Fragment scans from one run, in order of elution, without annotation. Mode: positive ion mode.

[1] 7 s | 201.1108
{"masses": [129.111,183.150,111.137,169.014,147.135,173.073,165.192,157.066,155.079],
 "heights": [100.0,97.7,30.4,13.2,6.4,3.2,3.0,2.6,2.5]}

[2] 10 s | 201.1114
{"masses": [183.114,129.060,111.083,168.998,147.048,173.032,101.118,155.015,157.014,165.053,153.174],
 "heights": [100.0,94.9,29.0,13.1,6.7,4.0,3.8,3.0,3.0,2.5,2.2]}

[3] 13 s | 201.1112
{"masses": [129.082,183.102,111.082,169.013,147.071,173.028,101.129,155.122,156.994,153.173,165.040],
 "heights": [100.0,97.3,28.2,13.5,8.0,3.5,3.3,2.7,2.5,2.2,2.0]}

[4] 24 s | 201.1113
{"masses": [183.148,129.103,111.083,169.044,147.098,173.060,101.139,155.026,156.973,165.185],
 "heights": [100.0,100.0,29.1,15.9,7.4,4.5,4.2,3.5,3.2,2.6]}

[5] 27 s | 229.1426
{"masses": [211.178,147.085,129.101,193.218,111.101,141.107,197.008],
 "heights": [100.0,46.3,36.0,13.3,7.3,4.5,2.6]}

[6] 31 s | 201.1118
{"masses": [183.128,129.102,111.107,169.044,147.084,173.109,101.139,155.053,157.003,165.093],
 "heights": [100.0,95.0,28.4,15.5,6.6,4.3,4.1,3.3,3.0,2.6]}

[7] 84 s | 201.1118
{"masses": [183.034,129.062,111.053,168.990,147.040,101.115,173.056,156.978,155.070,153.173,165.055],
 "heights": [100.0,97.7,28.2,10.9,7.0,4.5,4.0,3.2,3.1,2.3,2.2]}

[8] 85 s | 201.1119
{"masses": [183.090,129.064,111.070,169.032,147.081,101.097,173.070,155.053,165.096,156.992,153.094],
 "heights": [100.0,95.7,26.5,9.2,6.5,3.9,3.2,3.0,2.8,2.5,2.2]}

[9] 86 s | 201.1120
{"masses": [129.091,183.104,111.109,169.029,147.083,173.056,165.153,155.043,156.997],
 "heights": [100.0,97.6,28.5,10.3,7.3,3.3,3.0,2.3,2.2]}

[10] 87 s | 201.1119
{"masses": [183.121,129.086,111.055,169.029,147.067,101.116,155.002,165.104,173.094,157.081,153.120],
 "heights": [100.0,97.7,29.2,8.8,6.4,4.7,3.0,2.9,2.5,2.4,2.2]}

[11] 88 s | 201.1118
{"masses": [183.112,129.086,111.110,169.028,147.093,155.008,157.093,173.151,165.201],
 "heights": [100.0,96.6,29.9,11.6,6.2,3.1,3.0,2.7,2.4]}

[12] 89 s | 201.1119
{"masses": [183.116,129.104,111.117,169.020,147.120,101.125,173.147,165.102,157.001,155.015],
 "heights": [100.0,96.6,30.6,8.8,7.2,3.8,3.1,2.8,2.4,2.3]}

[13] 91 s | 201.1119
{"masses": [183.117,129.083,111.119,169.005,147.167,155.054,101.137,173.072,165.124,157.027],
 "heights": [100.0,95.9,27.7,8.7,7.5,5.5,4.2,2.3,2.1,2.1]}

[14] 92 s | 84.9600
{"masses": [57.097,67.084,59.001,71.165,56.047],
 "heights": [100.0,79.0,13.1,13.1,4.1]}

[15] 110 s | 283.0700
{"masses": [239.013,152.940,214.811,217.114,224.877,219.116,244.842,222.925,246.976,239.982,141.028,165.061,157.093,251.031],
 "heights": [100.0,37.1,23.8,15.4,14.9,13.4,9.4,9.2,7.1,5.5,3.3,3.1,2.9,2.8]}

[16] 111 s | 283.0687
{"masses": [239.093,152.971,217.104,214.826,219.119,224.906,247.066,240.083,222.997,141.092,244.989,157.076,251.103,253.163],
 "heights": [100.0,40.4,14.1,11.4,10.9,7.1,6.0,5.7,5.5,3.4,3.2,2.4,2.3,2.0]}

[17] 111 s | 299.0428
{"masses": [230.878,239.063,241.013,263.037,260.903,180.886,112.974,255.214,240.072,115.011,169.192,252.913,130.138,235.078,171.084,281.111,280.340,177.090],
 "heights": [100.0,61.8,41.0,32.4,31.6,28.4,17.8,15.8,8.4,8.4,7.1,5.8,5.6,5.6,5.5,5.4,4.9,4.6]}

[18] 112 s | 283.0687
{"masses": [239.074,152.971,217.171,219.124,240.111,223.028,246.980,244.981,141.036,214.892,224.935],
 "heights": [100.0,35.3,12.7,10.1,7.6,5.7,4.5,4.3,3.8,3.7,3.5]}

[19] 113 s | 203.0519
{"masses": [143.112,185.115,130.164,159.941,113.042,139.112,158.160],
 "heights": [100.0,33.2,13.4,6.5,5.8,4.8,3.2]}

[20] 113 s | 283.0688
{"masses": [239.065,153.012,217.098,219.177,240.182,247.015,214.963,225.091,244.924,251.214,265.198,165.072,141.019,253.204,157.132,199.135],
 "heights": [100.0,21.3,16.1,10.0,7.6,6.8,6.2,5.6,4.9,4.3,4.3,3.7,2.6,2.5,2.4,2.1]}

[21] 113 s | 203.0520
{"masses": [143.073,185.161,159.151,156.008,113.049,143.967,175.051,164.997],
 "heights": [100.0,61.0,27.5,7.8,7.2,6.5,3.5,3.2]}

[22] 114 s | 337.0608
{"masses": [203.089,247.083,204.002,217.081,279.133,175.071,233.062,291.104,221.078,293.152,132.034,275.107,138.083,146.022,178.035,235.105,319.180,160.173],
 "heights": [100.0,90.1,69.3,66.8,63.8,22.4,19.5,11.4,11.3,11.1,8.3,7.2,7.1,5.1,3.9,3.8,3.0,2.6]}

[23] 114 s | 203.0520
{"masses": [143.025,185.097,158.031,113.113,145.184,82.867,186.211],
 "heights": [100.0,34.6,12.6,9.5,8.2,3.6,2.3]}

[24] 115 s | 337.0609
{"masses": [203.115,247.153,204.071,279.193,217.140,175.134,233.160,291.185,293.209,221.122,132.082,275.202,138.156,178.077,146.074,235.151,213.189,248.122],
 "heights": [100.0,95.7,70.7,62.0,61.4,22.3,19.3,11.7,11.3,10.9,8.2,7.1,7.0,4.0,3.6,3.2,3.1,3.1]}

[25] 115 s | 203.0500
{"masses": [143.073,172.061,185.113,133.174,88.124,174.963,170.902,121.021,184.080,115.136,113.062,82.924,188.051,129.999],
 "heights": [100.0,76.3,74.6,67.8,30.3,18.8,11.2,9.1,6.7,6.2,6.1,5.8,4.9,2.1]}

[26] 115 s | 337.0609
{"masses": [203.104,247.138,204.053,279.142,217.100,175.087,233.120,291.166,221.099,293.184,138.105,275.137,132.045,146.129,178.067,160.020,235.119,277.198],
 "heights": [100.0,90.3,75.0,65.2,64.3,21.0,19.0,12.2,11.9,11.4,6.4,6.2,6.0,4.3,3.6,3.2,3.1,2.5]}

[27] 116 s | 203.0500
{"masses": [172.181,143.071,115.138,133.152,185.128,175.180,70.059,160.049,185.966,82.939,113.062,130.005,116.908],
 "heights": [100.0,72.5,47.9,44.1,41.4,19.5,13.3,11.5,7.2,6.9,4.9,3.9,3.4]}

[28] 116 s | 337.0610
{"masses": [203.090,247.090,204.015,217.102,279.111,175.086,233.092,291.097,221.110,293.177,138.084,132.050,275.107,178.046,235.118,160.059,146.018,213.070],
 "heights": [100.0,90.3,73.9,69.9,65.3,23.9,18.6,12.0,11.9,11.8,8.4,8.3,6.1,4.1,3.8,3.8,3.6,3.2]}

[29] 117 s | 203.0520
{"masses": [172.166,158.135,116.131,143.010,160.077,175.171],
 "heights": [100.0,66.1,46.1,24.8,5.2,3.8]}

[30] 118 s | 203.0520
{"masses": [172.138,158.164,116.083,133.097,143.140,185.073,186.157,126.153,159.069,113.055],
 "heights": [100.0,79.9,49.5,41.5,24.8,19.8,13.6,9.0,5.0,3.2]}

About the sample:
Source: Homo sapiens
Instrument: LTQ Orbitrap Velos (Thermo Scientific)
Material: maternal plasma
Project: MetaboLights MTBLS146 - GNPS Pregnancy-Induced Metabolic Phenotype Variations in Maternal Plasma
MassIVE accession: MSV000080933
